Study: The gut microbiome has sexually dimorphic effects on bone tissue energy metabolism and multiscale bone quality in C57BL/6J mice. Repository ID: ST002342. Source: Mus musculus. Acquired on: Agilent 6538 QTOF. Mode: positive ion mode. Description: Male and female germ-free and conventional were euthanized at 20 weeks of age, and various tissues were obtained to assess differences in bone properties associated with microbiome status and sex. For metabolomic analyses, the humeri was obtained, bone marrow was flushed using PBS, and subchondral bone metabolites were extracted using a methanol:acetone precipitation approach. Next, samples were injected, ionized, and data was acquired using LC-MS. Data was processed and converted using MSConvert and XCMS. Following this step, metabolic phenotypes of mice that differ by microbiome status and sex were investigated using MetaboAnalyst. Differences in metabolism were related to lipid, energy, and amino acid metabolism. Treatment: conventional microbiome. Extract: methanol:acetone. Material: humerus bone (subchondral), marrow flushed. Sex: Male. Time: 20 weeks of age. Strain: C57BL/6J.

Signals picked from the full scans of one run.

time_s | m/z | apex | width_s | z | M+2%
60 | 405.255 | 9.8e4 | 7 | - | -
60 | 618.446 | 7.9e4 | 10 | - | -
60 | 428.328 | 6.3e4 | 10 | - | -
62 | 669.410 | 2.7e6 | 5 | 1 | 8
62 | 245.133 | 5.3e5 | 7 | - | -
62 | 124.082 | 3.5e5 | 8 | - | -
62 | 289.155 | 2.8e5 | 8 | - | -
62 | 438.187 | 2.4e5 | 11 | 1 | -
62 | 720.515 | 1.8e5 | 5 | - | -
62 | 706.497 | 9.0e4 | 7 | - | -
62 | 597.336 | 8.9e4 | 7 | - | -
62 | 764.539 | 7.3e4 | 8 | - | -
63 | 692.488 | 2.4e6 | 7 | 1 | 9
63 | 664.453 | 2.1e6 | 7 | 1 | 8
63 | 122.095 | 3.0e5 | 10 | - | -
63 | 685.386 | 1.5e5 | 7 | - | -
64 | 102.127 | 2.5e5 | 14 | - | -
64 | 312.230 | 1.7e5 | 12 | - | -
64 | 722.495 | 6.5e4 | 8 | - | -
66 | 708.476 | 1.3e6 | 10 | 1 | 10
66 | 713.437 | 1.1e6 | 11 | 1 | 9
66 | 729.410 | 1.4e5 | 10 | 1 | -
66 | 750.525 | 7.7e4 | 8 | - | -
67 | 736.510 | 2.0e6 | 10 | 1 | 10
67 | 518.389 | 3.6e4 | 7 | - | -
70 | 766.521 | 3.1e4 | 5 | - | -
71 | 794.551 | 6.0e4 | 16 | 1 | -
71 | 574.424 | 2.9e4 | 7 | - | -
71 | 771.478 | 2.5e4 | 5 | - | -
73 | 780.536 | 1.0e6 | 14 | 1 | 11
73 | 752.509 | 5.1e5 | 18 | 1 | 11
73 | 773.431 | 6.2e4 | 15 | 1 | -
75 | 604.429 | 2.1e6 | 12 | - | -
75 | 597.336 | 4.6e4 | 8 | - | -
77 | 607.443 | 2.8e4 | 5 | - | -
77 | 583.360 | 2.2e4 | 5 | - | -
78 | 174.143 | 4.4e5 | 30 | - | -
78 | 356.256 | 6.8e4 | 16 | - | -
79 | 648.459 | 3.3e6 | 8 | 1 | 7
79 | 192.155 | 9.5e5 | 27 | 1 | -
79 | 662.473 | 9.4e4 | 10 | 1 | -
79 | 156.135 | 7.1e4 | 29 | - | -
79 | 116.102 | 5.1e4 | 31 | - | -
79 | 838.573 | 4.9e4 | 10 | 1 | -
79 | 175.150 | 4.6e4 | 27 | - | -
79 | 393.219 | 3.8e4 | 26 | - | -
79 | 444.272 | 3.0e4 | 16 | - | -
79 | 400.250 | 2.4e4 | 14 | - | -
81 | 824.562 | 7.1e5 | 11 | 1 | 13
81 | 625.385 | 6.0e5 | 10 | 1 | 7
81 | 642.362 | 3.2e4 | 7 | - | -
81 | 134.113 | 2.9e4 | 23 | - | -
81 | 600.460 | 2.8e4 | 7 | - | -
81 | 634.445 | 2.2e4 | 5 | - | -
82 | 337.123 | 7.5e4 | 20 | - | -
82 | 817.457 | 3.7e4 | 27 | - | -
82 | 267.056 | 3.7e4 | 20 | - | -
82 | 265.076 | 2.4e4 | 11 | - | -
83 | 321.123 | 1.7e5 | 20 | 1 | -
83 | 706.497 | 8.3e4 | 14 | 1 | -
85 | 692.488 | 2.4e6 | 12 | 1 | 9
85 | 437.190 | 1.3e5 | 20 | - | -
85 | 685.386 | 1.1e5 | 11 | 1 | -
85 | 683.421 | 3.4e4 | 7 | - | -
85 | 720.515 | 3.0e4 | 8 | - | -
85 | 488.298 | 2.1e4 | 15 | - | -
85 | 644.488 | 2.1e4 | 5 | - | -
86 | 669.410 | 1.2e6 | 8 | 1 | 8
86 | 192.020 | 2.5e4 | 18 | - | -
86 | 882.602 | 1.6e4 | 7 | - | -
88 | 319.132 | 6.4e4 | 25 | - | -
88 | 275.107 | 3.7e4 | 16 | - | -
88 | 333.182 | 3.0e4 | 11 | - | -
88 | 751.526 | 2.3e4 | 16 | - | -
88 | 386.230 | 2.1e4 | 16 | - | -
88 | 533.101 | 1.9e4 | 10 | - | -
89 | 418.076 | 3.0e4 | 15 | - | -
90 | 868.586 | 1.7e5 | 20 | 1 | 15
90 | 289.036 | 7.7e4 | 25 | - | -
90 | 325.030 | 2.0e4 | 11 | - | -
90 | 555.085 | 1.7e4 | 15 | - | -
92 | 174.010 | 7.7e4 | 23 | - | -
92 | 204.118 | 7.5e4 | 16 | - | -
92 | 727.449 | 5.6e4 | 12 | 1 | -
92 | 722.495 | 2.7e4 | 12 | - | -
92 | 319.163 | 2.6e4 | 15 | - | -
92 | 739.523 | 2.2e4 | 15 | - | -
93 | 713.437 | 1.6e6 | 11 | 1 | 9
93 | 708.476 | 6.2e5 | 14 | 1 | 11
93 | 729.410 | 9.7e4 | 14 | 1 | 17
93 | 840.558 | 9.5e4 | 31 | 1 | -
93 | 257.097 | 5.6e4 | 40 | - | -
93 | 440.060 | 2.5e4 | 16 | - | -
94 | 628.336 | 2.2e4 | 20 | - | -
94 | 861.487 | 1.9e4 | 15 | - | -
96 | 160.127 | 3.2e4 | 18 | - | -
98 | 766.521 | 2.2e4 | 15 | - | -
98 | 465.222 | 2.0e4 | 15 | - | -
98 | 391.188 | 1.7e4 | 16 | - | -
100 | 581.354 | 1.6e4 | 27 | - | -
100 | 537.333 | 1.6e4 | 33 | - | -
101 | 771.478 | 6.6e4 | 14 | 1 | -
101 | 173.076 | 2.6e4 | 18 | - | -
101 | 774.437 | 2.5e4 | 19 | - | -
103 | 757.458 | 1.6e6 | 14 | 1 | 10
103 | 752.509 | 4.7e5 | 16 | 1 | 12
104 | 104.104 | 1.5e5 | 59 | - | -
105 | 709.467 | 2.7e4 | 7 | 1 | -
108 | 884.586 | 3.9e4 | 22 | 1 | -
109 | 218.103 | 7.0e4 | 26 | - | -
109 | 217.164 | 3.1e4 | 23 | - | -
109 | 509.252 | 1.8e4 | 20 | - | -
109 | 435.215 | 1.8e4 | 15 | - | -
109 | 217.185 | 1.6e4 | 18 | - | -
109 | 279.078 | 1.4e4 | 15 | - | -
112 | 796.533 | 2.0e5 | 41 | 1 | 15
112 | 815.500 | 6.1e4 | 15 | 1 | -
112 | 810.551 | 1.3e4 | 15 | - | -
115 | 801.487 | 1.4e6 | 12 | 1 | 11
115 | 825.561 | 1.1e5 | 22 | - | -
115 | 363.155 | 5.8e4 | 38 | - | -
115 | 265.065 | 1.6e4 | 23 | - | -
116 | 197.001 | 2.9e5 | 25 | 1 | -
116 | 243.079 | 6.0e4 | 12 | - | -
116 | 203.011 | 4.8e4 | 35 | - | -
116 | 753.492 | 2.9e4 | 8 | 1 | -
116 | 327.052 | 2.6e4 | 10 | - | -
116 | 385.137 | 1.6e4 | 15 | - | -
116 | 631.112 | 1.5e4 | 7 | - | -
116 | 399.006 | 1.3e4 | 8 | - | -
116 | 371.011 | 1.3e4 | 12 | - | -
118 | 123.054 | 3.4e5 | 12 | 1 | -
118 | 239.142 | 4.7e4 | 16 | - | -
118 | 284.203 | 4.3e4 | 15 | - | -
118 | 175.016 | 4.2e4 | 15 | - | -
118 | 912.613 | 3.1e4 | 33 | 1 | -
118 | 301.122 | 1.5e4 | 26 | - | -
119 | 407.182 | 6.5e4 | 23 | 1 | -
119 | 429.163 | 3.2e4 | 22 | - | -
119 | 479.241 | 1.6e4 | 14 | - | -
120 | 218.982 | 6.0e4 | 37 | - | -
122 | 553.275 | 1.7e4 | 19 | - | -
123 | 124.086 | 6.5e5 | 27 | 1 | -
123 | 153.039 | 1.3e5 | 16 | - | -
123 | 138.097 | 6.8e4 | 34 | - | -
123 | 859.529 | 6.3e4 | 11 | 1 | 17
123 | 110.031 | 5.7e4 | 15 | - | -
123 | 136.013 | 2.0e4 | 14 | - | -
124 | 845.516 | 9.7e5 | 11 | 1 | 13
124 | 434.250 | 1.1e5 | 11 | 2 | -
124 | 136.009 | 1.9e4 | 15 | - | -
126 | 261.128 | 2.6e6 | 19 | 1 | 2
127 | 797.515 | 3.2e4 | 10 | 1 | -
128 | 328.230 | 3.2e4 | 18 | - | -
128 | 137.041 | 2.5e4 | 27 | - | -
131 | 451.212 | 4.2e4 | 16 | - | -
131 | 885.567 | 1.7e4 | 27 | 1 | -
131 | 284.179 | 1.6e4 | 31 | - | -
132 | 203.046 | 5.2e4 | 16 | - | -
132 | 473.193 | 5.1e4 | 15 | 1 | -
132 | 451.205 | 4.4e4 | 23 | 1 | -
132 | 628.336 | 1.6e4 | 26 | - | -
134 | 214.136 | 5.6e5 | 26 | 1 | -
134 | 903.555 | 4.2e4 | 14 | 1 | 20
134 | 463.274 | 1.9e4 | 15 | - | -
135 | 889.538 | 5.6e5 | 12 | 1 | 13
135 | 456.264 | 2.2e5 | 19 | 2 | -
135 | 104.990 | 1.6e4 | 26 | - | -
137 | 305.154 | 1.6e6 | 18 | 1 | 2
137 | 265.059 | 1.6e4 | 19 | - | -
137 | 507.292 | 1.6e4 | 18 | - | -
137 | 233.056 | 1.5e4 | 15 | - | -
138 | 841.536 | 2.6e4 | 14 | 1 | -
139 | 345.145 | 2.4e4 | 18 | - | -
141 | 977.594 | 7.0e4 | 16 | 1 | 18
141 | 517.218 | 4.6e4 | 18 | 1 | -
142 | 495.231 | 3.5e4 | 20 | 1 | -
142 | 372.252 | 3.1e4 | 15 | - | -
143 | 107.965 | 5.8e4 | 25 | - | -
145 | 485.282 | 2.5e4 | 19 | 2 | -
145 | 947.577 | 2.0e4 | 34 | 1 | -
146 | 933.562 | 1.9e5 | 31 | 1 | 17
146 | 243.936 | 3.0e4 | 22 | - | -
147 | 478.275 | 2.4e5 | 15 | 2 | -
147 | 135.001 | 5.2e4 | 40 | - | -
149 | 349.176 | 1.5e6 | 16 | - | -
149 | 350.184 | 2.1e5 | 16 | - | -
149 | 949.537 | 5.3e4 | 10 | 1 | 22
149 | 486.264 | 4.3e4 | 10 | 2 | -
149 | 351.180 | 3.8e4 | 18 | - | -
149 | 561.239 | 2.8e4 | 15 | 1 | -
149 | 475.799 | 1.5e4 | 14 | - | -
150 | 365.153 | 2.0e5 | 11 | 1 | 10
150 | 454.276 | 2.8e4 | 14 | 2 | -
150 | 270.975 | 2.2e4 | 23 | - | -
150 | 389.175 | 1.4e4 | 14 | - | -
152 | 226.948 | 4.3e4 | 19 | - | -
152 | 120.097 | 2.7e4 | 33 | - | -
152 | 327.197 | 2.0e4 | 15 | - | -
153 | 123.088 | 5.6e5 | 59 | - | -
